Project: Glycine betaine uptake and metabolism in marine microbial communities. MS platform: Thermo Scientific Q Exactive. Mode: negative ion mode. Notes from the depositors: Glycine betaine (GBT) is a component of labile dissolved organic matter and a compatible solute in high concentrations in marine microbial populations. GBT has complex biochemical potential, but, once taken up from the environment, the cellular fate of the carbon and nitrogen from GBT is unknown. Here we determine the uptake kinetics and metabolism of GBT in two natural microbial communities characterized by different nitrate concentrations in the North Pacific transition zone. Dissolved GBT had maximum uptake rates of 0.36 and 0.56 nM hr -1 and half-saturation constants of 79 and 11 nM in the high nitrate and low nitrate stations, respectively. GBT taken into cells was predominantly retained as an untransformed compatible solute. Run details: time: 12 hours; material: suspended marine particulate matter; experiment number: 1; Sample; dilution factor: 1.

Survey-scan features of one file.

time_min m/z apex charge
18.84 83.0238 3.0e6 -
18.84 109.0395 2.6e6 -
18.84 107.0351 2.6e6 -
18.84 65.0132 1.6e6 -
18.84 145.0509 1.2e6 -
18.84 92.0242 9.3e5 -
18.84 68.0129 8.5e5 -
18.84 136.0505 8.4e5 -
18.84 122.0348 8.1e5 -
18.86 60.0079 2.4e6 -
18.88 60.9880 4.8e6 1
18.89 61.0006 1.2e6 -
18.91 60.9957 4.9e6 -
18.91 61.0007 1.2e6 -
18.92 60.9879 5.6e6 -
18.92 60.9887 2.5e6 -
18.93 74.9925 1.5e6 -
18.93 65.0132 9.7e5 -
18.94 109.0395 2.1e6 -
18.97 107.0351 3.6e6 -
18.97 132.0556 1.7e6 1
18.97 91.0289 1.5e6 1
18.97 131.0352 1.3e6 -
18.97 145.0509 1.1e6 -
18.97 120.0555 9.3e5 -
18.97 134.0349 8.5e5 -
18.97 148.0506 8.4e5 -
18.97 90.0085 8.4e5 -
18.97 118.0398 8.1e5 -
18.97 105.0446 7.8e5 -
18.97 163.0616 7.7e5 -
18.97 130.0399 7.7e5 -
18.99 60.9956 5.2e6 1
18.99 60.9886 2.8e6 -
19.01 60.9958 4.5e6 1
19.01 60.0079 2.6e6 1
19.01 60.9829 1.3e6 -
19.02 60.9667 1.0e6 -
19.02 60.9879 5.6e6 -
19.02 60.9948 2.9e6 -
